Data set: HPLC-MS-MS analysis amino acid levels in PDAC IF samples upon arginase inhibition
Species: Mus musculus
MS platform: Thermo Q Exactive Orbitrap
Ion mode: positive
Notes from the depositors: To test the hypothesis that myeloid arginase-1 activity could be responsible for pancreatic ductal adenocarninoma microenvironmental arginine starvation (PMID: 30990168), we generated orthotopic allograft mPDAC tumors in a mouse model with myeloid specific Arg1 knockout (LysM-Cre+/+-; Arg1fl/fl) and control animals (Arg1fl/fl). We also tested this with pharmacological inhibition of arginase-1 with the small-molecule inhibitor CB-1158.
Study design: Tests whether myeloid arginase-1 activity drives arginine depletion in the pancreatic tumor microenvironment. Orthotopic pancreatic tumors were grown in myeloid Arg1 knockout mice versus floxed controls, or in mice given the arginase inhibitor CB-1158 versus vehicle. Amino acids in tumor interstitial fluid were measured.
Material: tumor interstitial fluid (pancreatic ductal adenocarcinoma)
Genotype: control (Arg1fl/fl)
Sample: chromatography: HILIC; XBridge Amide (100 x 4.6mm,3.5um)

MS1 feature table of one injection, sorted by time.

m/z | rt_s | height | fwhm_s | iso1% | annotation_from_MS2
123.0552 | 328 | 4.1e6 | 6 | - |
79.9897 | 328 | 3.0e6 | 4 | 3 |
112.8957 | 328 | 2.7e6 | 7 | - |
114.8930 | 328 | 1.2e6 | 6 | - |
114.0662 | 328 | 9.8e5 | 6 | - |
96.9218 | 328 | 8.1e5 | 7 | - |
358.3674 | 330 | 5.2e6 | 7 | 22 |
346.3310 | 331 | 1.3e6 | 8 | 20 |
387.2135 | 334 | 7.5e7 | 6 | 18 |
192.1593 | 334 | 4.7e7 | 7 | 10 |
425.1695 | 334 | 1.1e7 | 7 | 17 |
304.2995 | 334 | 3.8e6 | 6 | 21 |
426.3572 | 334 | 3.4e6 | 7 | 25 |
332.3307 | 334 | 3.1e6 | 7 | 23 |
370.2583 | 334 | 2.9e6 | 7 | 21 |
300.2893 | 334 | 2.4e6 | 7 | 19 |
448.3413 | 334 | 1.9e6 | 7 | 28 |
284.3309 | 334 | 1.8e6 | 7 | 20 |
230.2476 | 334 | 1.6e6 | 7 | 13 |
302.3049 | 334 | 1.4e6 | 7 | 17 |
256.2997 | 334 | 1.0e6 | 7 | 17 |
400.3413 | 335 | 6.5e6 | 7 | 24 |
445.2666 | 335 | 4.9e6 | 9 | 18 |
428.3727 | 335 | 4.1e6 | 7 | 27 |
409.1953 | 335 | 3.5e6 | 7 | 15 |
424.3415 | 335 | 3.0e6 | 7 | 25 |
300.2013 | 335 | 2.8e6 | 6 | 12 |
344.2274 | 335 | 1.9e6 | 7 | 13 |
230.1151 | 335 | 1.9e6 | 7 | 7 |
239.1487 | 335 | 1.7e6 | 7 | - |
256.1753 | 335 | 1.5e6 | 7 | 10 |
321.1305 | 335 | 1.4e6 | 7 | 14 |
398.3256 | 335 | 1.3e6 | 6 | 22 |
365.1566 | 335 | 1.1e6 | 7 | 16 |
463.1250 | 335 | 9.5e5 | 9 | 21 |
388.2524 | 335 | 9.2e5 | 7 | 21 |
483.2223 | 335 | 8.4e5 | 9 | 18 |
83.0603 | 337 | 1.2e7 | 9 | - |
214.1411 | 337 | 3.5e6 | 10 | 8 |
195.1225 | 337 | 1.9e6 | 7 | 8 |
233.2009 | 337 | 1.5e6 | 7 | 14 |
277.1045 | 337 | 1.4e6 | 7 | 11 |
233.0783 | 337 | 8.7e5 | 7 | 9 |
227.1751 | 338 | 1.0e7 | 9 | 12 |
81.0447 | 338 | 4.2e6 | 11 | - |
372.3101 | 338 | 1.5e6 | 7 | 21 |
123.0552 | 340 | 4.2e7 | 10 | 7 |
265.1311 | 340 | 2.9e6 | 9 | 12 |
249.1571 | 340 | 2.0e6 | 9 | 11 |
285.2282 | 341 | 7.8e6 | 9 | 14 |
83.0603 | 343 | 1.3e7 | 23 | - |
240.1493 | 343 | 2.5e6 | 7 | 15 |
480.3440 | 343 | 2.1e6 | 10 | 27 |
466.3286 | 343 | 2.1e6 | 9 | 24 |
95.0603 | 343 | 1.2e6 | 55 | - |
114.0662 | 343 | 9.5e5 | 20 | - |
189.0522 | 343 | 9.4e5 | 9 | 6 |
398.3119 | 348 | 1.8e6 | 12 | 20 |
340.2589 | 348 | 1.5e6 | 13 | 17 |
464.3129 | 348 | 1.1e6 | 10 | 25 |
362.2408 | 348 | 9.7e5 | 12 | 18 |
378.2147 | 348 | 8.7e5 | 12 | 17 |
132.1018 | 350 | 2.0e6 | 10 | - |
90.0549 | 350 | 1.0e6 | 27 | - |
438.2974 | 354 | 4.2e6 | 10 | 22 | C21H45NO6P+
353.2317 | 354 | 1.7e6 | 13 | 19 |
136.9401 | 354 | 1.7e6 | 20 | - |
114.0661 | 354 | 9.5e5 | 6 | - |
116.0705 | 354 | 7.9e5 | 44 | - |
81.0447 | 356 | 4.3e6 | 12 | - |
496.3391 | 357 | 4.2e7 | 11 | 24 | LPC 16:0, C24H50NO7P [M+H]+
83.0603 | 357 | 1.3e7 | 10 | - |
212.1180 | 358 | 7.8e7 | 12 | 14 |
81.0448 | 358 | 4.3e6 | 6 | - |
130.1589 | 358 | 1.1e6 | 9 | - |
213.1158 | 358 | 8.2e5 | 12 | 13 |
459.2053 | 358 | 8.1e5 | 9 | 25 |
120.9662 | 360 | 9.0e5 | 26 | - |
482.3598 | 361 | 3.9e6 | 9 | 25 | LPC O-16:0, C24H52NO6P [M+H]+
482.3238 | 361 | 1.8e6 | 9 | 26 |
494.3235 | 361 | 1.4e6 | 9 | 25 |
301.2845 | 361 | 1.0e6 | 9 | 20 |
83.0603 | 363 | 1.1e7 | 6 | - |
478.2922 | 363 | 9.8e5 | 9 | 21 |
480.3082 | 363 | 8.2e5 | 9 | 25 |
453.3429 | 364 | 6.4e6 | 9 | 24 |
454.2923 | 364 | 1.4e6 | 7 | 22 |
470.3695 | 364 | 9.9e5 | 9 | 26 |
468.3079 | 364 | 7.9e5 | 9 | 26 |
475.3248 | 366 | 1.4e7 | 9 | 26 |
491.2987 | 366 | 5.4e6 | 10 | 26 |
130.1589 | 367 | 1.7e7 | 7 | 0 |
131.1623 | 367 | 1.5e6 | 7 | - |
118.0862 | 367 | 1.1e6 | 46 | - | C5H12NO2+
182.1902 | 367 | 7.6e5 | 7 | 13 |
228.1745 | 370 | 1.6e6 | 7 | 16 |
90.0549 | 372 | 1.1e6 | 22 | - |
473.2639 | 372 | 7.8e5 | 6 | - |
153.0657 | 377 | 8.7e5 | 10 | 7 |
467.1798 | 379 | 9.8e7 | 7 | 18 |
